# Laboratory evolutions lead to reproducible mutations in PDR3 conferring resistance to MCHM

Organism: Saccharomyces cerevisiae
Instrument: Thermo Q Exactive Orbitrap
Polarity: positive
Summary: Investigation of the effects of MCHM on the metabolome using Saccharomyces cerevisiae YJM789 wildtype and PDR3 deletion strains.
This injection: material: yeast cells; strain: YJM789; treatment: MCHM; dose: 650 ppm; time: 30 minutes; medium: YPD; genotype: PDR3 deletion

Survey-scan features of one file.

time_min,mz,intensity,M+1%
1.79,134.081,1.6e6,-
1.79,191.041,1.5e6,-
1.79,170.043,9.9e5,-
1.79,125.071,7.1e5,-
1.79,349.033,7.0e5,-
1.79,275.135,6.6e5,-
1.79,77.037,5.1e5,-
1.79,126.067,3.6e5,-
1.79,55.018,3.0e5,-
1.79,57.058,2.6e5,-
1.80,472.277,2.3e6,-
1.80,243.134,1.3e6,-
1.80,582.325,8.6e5,36
1.80,131.047,7.8e5,-
1.80,85.029,7.5e5,-
1.80,172.061,7.4e5,-
1.80,188.103,6.8e5,-
1.80,57.022,6.7e5,-
1.80,75.032,4.9e5,-
1.80,494.259,4.9e5,-
1.80,537.303,4.6e5,-
1.80,295.114,3.6e5,-
1.80,300.155,3.4e5,-
1.80,103.063,3.1e5,-
1.80,157.097,3.1e5,-
1.82,301.130,2.0e6,-
1.82,282.120,1.7e6,-
1.82,414.235,1.2e6,17
1.82,322.107,9.0e5,-
1.82,295.096,8.5e5,-
1.82,311.124,3.7e5,-
1.82,80.050,3.1e5,-
1.82,204.123,3.0e5,-
1.82,57.034,2.7e5,-
1.82,243.006,2.1e5,-
1.83,178.009,2.1e6,-
1.83,274.140,8.6e5,-
1.83,55.019,4.1e5,-
1.83,265.085,3.8e5,-
1.83,174.077,2.4e5,-
1.83,59.061,1.6e5,-
1.84,229.143,2.1e6,-
1.84,263.106,1.3e6,-
1.84,624.335,1.2e6,-
1.84,636.333,1.1e6,-
1.84,587.286,9.8e5,24
1.84,401.203,8.9e5,-
1.84,70.066,7.9e5,-
1.84,70.029,6.8e5,-
1.84,557.293,5.1e5,-
1.84,115.051,4.9e5,-
1.84,111.056,4.9e5,-
1.84,335.017,3.7e5,-
1.84,215.103,2.8e5,-
1.84,76.021,2.8e5,-
1.84,372.347,2.0e5,-
1.86,179.049,1.5e6,-
1.86,231.098,1.5e6,-
1.86,529.299,1.4e6,25
1.86,130.087,1.1e6,-
1.86,428.250,7.6e5,-
1.86,346.047,6.6e5,-
1.86,110.522,6.5e5,-
1.86,458.261,5.6e5,-
1.86,373.208,4.1e5,-
1.86,255.065,3.0e5,-
1.86,268.104,2.7e5,-
1.86,360.362,1.6e5,-
1.87,269.113,1.8e6,-
1.87,201.087,1.4e6,-
1.87,297.109,1.3e6,-
1.87,348.177,1.2e6,19
1.87,302.135,1.1e6,-
1.87,251.070,1.0e6,-
1.87,362.192,7.6e5,-
1.87,278.186,6.7e5,-
1.87,357.214,6.6e5,-
1.87,274.151,6.4e5,-
1.87,336.311,6.3e5,-
1.87,262.129,5.3e5,-
1.87,178.123,5.1e5,-
1.87,194.118,4.5e5,-
1.87,445.229,3.4e5,-
1.87,228.991,3.1e5,-
1.87,364.342,2.8e5,-
1.87,319.285,2.7e5,-
1.87,239.149,2.6e5,-
1.87,90.092,2.2e5,-
1.87,136.076,2.2e5,-
1.87,274.274,2.0e5,-
1.87,118.050,1.7e5,-
1.88,315.203,2.4e6,-
1.88,555.314,1.6e6,-
1.88,471.256,1.6e6,21
1.88,303.166,1.5e6,17
1.88,317.182,1.5e6,-
1.88,320.182,9.9e5,-
1.88,375.188,9.5e5,-
1.88,508.252,9.2e5,-
1.88,442.229,7.4e5,-
1.88,559.309,7.3e5,-
1.88,390.187,7.1e5,-
1.88,274.103,6.4e5,-
1.88,278.124,6.0e5,-
1.88,376.172,4.7e5,-
1.88,380.112,3.5e5,-
1.88,82.053,3.4e5,-
1.88,371.204,3.4e5,-
1.88,380.337,3.2e5,-
1.88,266.075,2.9e5,-
1.88,743.185,2.6e5,-
1.88,125.083,2.4e5,-
1.88,417.234,2.4e5,-
1.88,408.369,1.8e5,-
1.90,262.140,1.6e6,-
1.90,600.335,1.6e6,-
1.90,337.148,1.1e6,-
1.90,183.113,8.8e5,-
1.90,240.096,8.6e5,-
1.90,373.190,7.0e5,-
1.90,202.130,6.1e5,-
1.90,286.140,5.1e5,-
1.90,395.156,3.8e5,-
1.90,362.156,3.4e5,-
1.90,346.161,2.6e5,-
1.90,318.166,2.6e5,-
1.91,169.059,1.9e6,-
1.91,188.035,1.1e6,-
1.91,75.056,8.9e5,-
1.91,131.047,8.7e5,-
1.91,191.041,7.9e5,-
1.91,446.225,5.8e5,-
1.91,493.238,4.6e5,-
1.91,143.082,2.9e5,-
1.91,599.390,2.4e5,-
1.91,97.040,2.4e5,-
1.91,160.061,1.4e5,-
1.92,149.027,1.9e6,-
1.92,229.119,1.9e6,-
1.92,107.047,1.0e6,-
1.92,172.072,9.1e5,-
1.92,685.353,8.4e5,-
1.92,61.049,4.7e5,-
1.92,418.193,4.0e5,-
1.92,300.200,3.6e5,-
1.92,157.097,2.2e5,-
1.92,386.203,2.1e5,-
1.92,344.134,1.3e5,-
1.94,327.167,2.1e6,-
1.94,251.114,2.0e6,-
1.94,373.172,1.3e6,-
1.94,260.124,1.3e6,-
1.94,357.177,1.2e6,-
1.94,322.143,1.1e6,-
1.94,289.151,8.1e5,-
1.94,469.241,7.3e5,-
1.94,148.097,4.8e5,-
1.94,458.224,3.0e5,-
1.94,590.125,3.0e5,-
1.94,288.119,2.0e5,-
1.94,371.240,1.9e5,-
1.94,129.102,1.5e5,-
1.95,372.188,2.1e6,-
1.95,320.146,1.6e6,-
1.95,278.658,1.6e6,28
1.95,381.175,1.0e6,-
1.95,334.161,9.4e5,-
1.95,333.177,7.3e5,-
1.95,110.522,5.4e5,-
1.95,237.054,2.0e5,-
1.96,471.233,2.7e6,-
1.96,215.127,2.6e6,-
1.96,134.058,2.5e6,-
1.96,345.177,2.2e6,-
1.96,187.108,1.7e6,-
1.96,155.082,1.6e6,-
1.96,464.216,1.3e6,-
1.96,499.117,6.1e5,-
1.96,476.235,5.8e5,-
1.96,70.030,5.6e5,-
1.96,460.241,4.5e5,-
1.96,331.209,4.4e5,-
1.96,367.160,3.9e5,-
1.96,228.007,3.6e5,-
1.96,535.251,3.4e5,-
1.96,100.040,1.3e5,-
1.98,393.180,2.5e6,16
1.98,304.162,2.4e6,-
1.98,365.106,1.4e6,-
1.98,391.183,9.6e5,-
1.98,240.052,9.6e5,-
1.98,528.279,8.9e5,-
1.98,83.058,8.8e5,-
1.98,150.076,7.0e5,-
1.98,219.539,6.6e5,-
1.98,242.150,5.9e5,-
1.98,360.150,5.9e5,-
1.98,405.198,4.3e5,-
1.98,452.212,3.4e5,-
1.98,377.203,3.3e5,-
